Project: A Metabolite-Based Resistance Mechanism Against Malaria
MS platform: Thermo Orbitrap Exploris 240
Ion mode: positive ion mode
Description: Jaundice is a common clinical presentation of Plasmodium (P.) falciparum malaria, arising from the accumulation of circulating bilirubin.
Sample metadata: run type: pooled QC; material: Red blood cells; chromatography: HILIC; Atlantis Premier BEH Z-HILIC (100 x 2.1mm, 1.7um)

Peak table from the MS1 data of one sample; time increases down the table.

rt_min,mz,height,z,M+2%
8.29,168.065,3.8e4,-,-
8.29,452.394,3.7e4,-,-
8.30,262.128,2.0e5,-,-
8.30,160.097,1.4e5,-,-
8.30,733.995,1.0e5,-,-
8.30,731.998,8.9e4,-,-
8.30,735.992,8.1e4,-,-
8.30,174.956,6.7e4,-,-
8.30,280.139,5.1e4,-,-
8.30,737.989,5.0e4,-,-
8.30,730.001,4.7e4,-,-
8.30,187.931,4.4e4,-,-
8.30,526.431,4.1e4,-,-
8.30,287.154,4.0e4,-,-
8.35,285.047,2.8e5,-,-
8.35,338.050,1.9e5,-,-
8.35,287.044,1.8e5,-,-
8.35,283.050,1.8e5,-,-
8.35,177.043,1.5e5,-,-
8.35,340.047,1.5e5,-,-
8.35,179.040,1.3e5,-,-
8.35,707.075,1.3e5,-,-
8.35,336.053,9.6e4,-,-
8.35,552.059,8.6e4,-,-
8.35,721.054,7.4e4,-,-
8.35,554.056,6.5e4,1,31
8.35,342.044,6.0e4,-,-
8.35,551.061,5.7e4,-,-
8.35,289.041,5.6e4,-,-
8.35,181.037,5.2e4,-,-
8.35,79.230,4.6e4,-,-
8.35,71.037,3.9e4,-,-
8.35,88.063,3.7e4,-,-
8.37,553.058,6.7e4,-,-
8.40,64.016,4.4e5,-,-
8.40,80.948,2.1e5,-,-
8.41,82.945,3.8e5,-,-
8.41,718.021,1.6e5,-,-
8.41,716.024,1.2e5,-,-
8.41,720.018,1.2e5,-,-
8.41,290.002,7.6e4,-,-
8.41,714.027,6.9e4,-,-
8.41,722.015,6.9e4,-,-
8.41,291.999,4.9e4,-,-
8.41,343.005,4.6e4,-,-
8.41,93.019,4.1e4,-,-
8.41,345.002,3.8e4,-,-
8.41,228.098,3.8e4,-,-
8.41,288.005,3.8e4,-,-
8.43,96.922,9.1e4,-,-
8.44,316.776,5.0e5,-,-
8.44,312.782,4.9e5,-,-
8.44,138.906,3.5e5,-,-
8.44,256.820,2.9e5,-,-
8.44,104.070,2.7e5,-,-
8.44,140.903,2.6e5,-,-
8.44,254.823,2.2e5,-,-
8.44,200.859,2.2e5,-,-
8.44,258.817,1.5e5,-,-
8.46,324.808,4.4e5,-,-
8.46,173.078,3.7e5,-,-
8.46,322.811,3.4e5,-,-
8.46,458.785,2.8e5,-,-
8.46,596.757,2.3e5,-,-
8.46,526.772,2.3e5,-,-
8.46,336.834,2.3e5,-,-
8.46,105.042,2.1e5,-,-
8.46,594.760,1.8e5,-,-
8.46,210.888,1.7e5,-,-
8.46,305.157,1.5e5,-,-
8.46,121.974,1.3e5,-,-
8.46,341.266,8.5e4,-,-
8.46,385.292,7.1e4,-,-
8.46,487.360,4.6e4,-,-
8.48,470.811,4.9e5,-,-
8.48,468.814,4.6e5,-,-
8.48,536.801,4.4e5,-,-
8.48,616.814,4.3e5,-,-
8.48,538.798,4.3e5,-,-
8.48,604.788,3.2e5,-,-
8.48,606.786,2.6e5,-,-
8.48,352.245,2.3e5,-,-
8.48,414.850,2.1e5,-,-
8.48,672.776,2.0e5,-,-
8.48,150.932,2.0e5,-,-
8.48,674.773,1.8e5,-,-
8.48,404.821,1.7e5,-,-
8.48,740.763,1.7e5,-,-
8.48,346.862,1.5e5,-,-
8.48,742.760,1.5e5,-,-
8.48,472.808,1.4e5,-,-
8.48,482.837,1.3e5,-,-
8.48,278.875,1.1e5,-,-
8.48,232.896,9.8e4,-,-
8.48,810.747,9.4e4,-,-
8.48,399.307,8.6e4,-,-
8.48,349.183,8.2e4,-,-
8.48,550.824,7.8e4,-,-
8.48,65.013,5.9e4,-,-
8.48,457.349,4.4e4,-,-
8.49,682.805,4.8e5,1,68
8.49,105.042,3.0e5,1,-
8.49,750.792,2.9e5,-,-
8.49,818.779,2.5e5,-,-
8.49,752.789,2.4e5,-,-
8.49,808.750,1.3e5,-,-
8.49,820.776,1.3e5,-,-
8.49,270.977,1.2e5,-,-
8.49,429.318,7.4e4,-,-
8.49,888.764,6.9e4,-,-
8.49,82.026,6.7e4,-,-
8.49,86.060,6.3e4,-,-
8.49,618.811,6.3e4,-,-
8.49,878.735,6.0e4,-,-
8.49,61.874,4.2e4,-,-
8.49,84.081,3.9e4,-,-
8.51,828.808,3.5e5,1,28
8.51,896.795,1.6e5,1,-
8.51,135.003,1.4e5,-,-
8.51,443.333,7.0e4,1,-
8.51,195.122,6.7e4,-,-
8.51,473.344,4.1e4,-,-
8.51,501.375,3.8e4,-,-
8.52,838.837,4.4e5,1,-
8.52,242.925,2.5e5,-,-
8.52,132.003,2.2e5,-,-
8.52,62.988,1.2e5,-,-
8.52,267.978,9.7e4,-,-
8.52,310.912,9.2e4,-,-
8.52,697.848,5.9e4,-,-
8.52,308.890,5.9e4,-,-
8.52,262.134,5.7e4,-,-
8.52,731.842,5.6e4,-,-
8.52,218.108,4.7e4,-,-
8.52,174.938,4.4e4,-,-
8.52,82.946,4.4e4,-,-
8.52,199.990,4.1e4,-,-
8.54,307.892,1.3e5,-,-
8.54,867.816,1.3e5,1,-
8.54,872.830,1.1e5,-,-
8.54,799.829,1.1e5,-,-
8.54,765.835,9.0e4,-,-
8.54,389.250,7.8e4,-,-
8.54,736.855,6.5e4,-,-
8.54,863.800,6.5e4,-,-
8.54,70.542,5.3e4,-,-
8.54,417.879,4.6e4,-,-
8.54,531.386,3.8e4,-,-
8.55,331.209,9.7e4,-,-
8.55,833.822,8.7e4,-,-
8.55,374.882,7.5e4,-,-
8.55,443.867,6.7e4,-,-
8.55,81.031,6.4e4,-,-
8.55,320.132,6.2e4,-,-
8.55,442.869,5.0e4,-,-
8.55,393.209,4.1e4,-,-
8.57,261.130,4.5e5,-,-
8.57,273.167,1.1e5,-,-
8.57,306.894,1.1e5,-,-
8.57,349.891,5.3e4,-,-
8.57,862.802,4.7e4,-,-
8.57,510.856,4.4e4,-,-
8.57,231.120,3.7e4,-,-
8.58,90.055,1.9e5,-,-
8.58,375.879,6.8e4,-,-
8.58,355.281,4.8e4,-,-
8.58,315.177,3.7e4,-,-
8.60,217.104,4.7e5,-,-
8.60,250.041,1.5e5,-,-
8.60,299.182,1.0e5,1,-
8.60,215.125,9.7e4,-,-
8.60,139.048,7.9e4,-,-
8.60,195.110,5.6e4,-,-
8.60,252.038,4.3e4,-,-
8.60,212.944,4.1e4,-,-
8.60,582.861,3.9e4,-,-
8.60,201.109,3.7e4,-,-
8.61,241.154,1.3e5,1,-
8.61,514.874,6.1e4,-,-
8.61,238.907,5.5e4,-,-
8.61,228.134,5.0e4,-,-
8.63,378.900,8.6e4,-,-
8.63,166.084,3.6e4,-,-
8.64,144.102,4.6e5,1,-
8.64,146.165,2.0e5,1,-
8.64,446.887,8.1e4,-,-
8.64,436.858,5.0e4,-,-
8.64,368.871,4.0e4,-,-
8.64,504.846,3.8e4,-,-
8.66,117.138,7.4e4,-,-
8.68,160.097,4.1e4,-,-
8.69,194.117,4.7e5,-,-
8.69,305.148,3.2e5,1,37
8.69,231.170,8.2e4,-,-
8.71,368.219,9.0e4,1,-
8.71,103.123,7.8e4,-,-
8.72,261.144,3.7e5,1,-
8.72,189.052,5.1e4,-,-
8.74,90.091,1.1e5,-,-
8.75,130.159,4.6e5,-,-
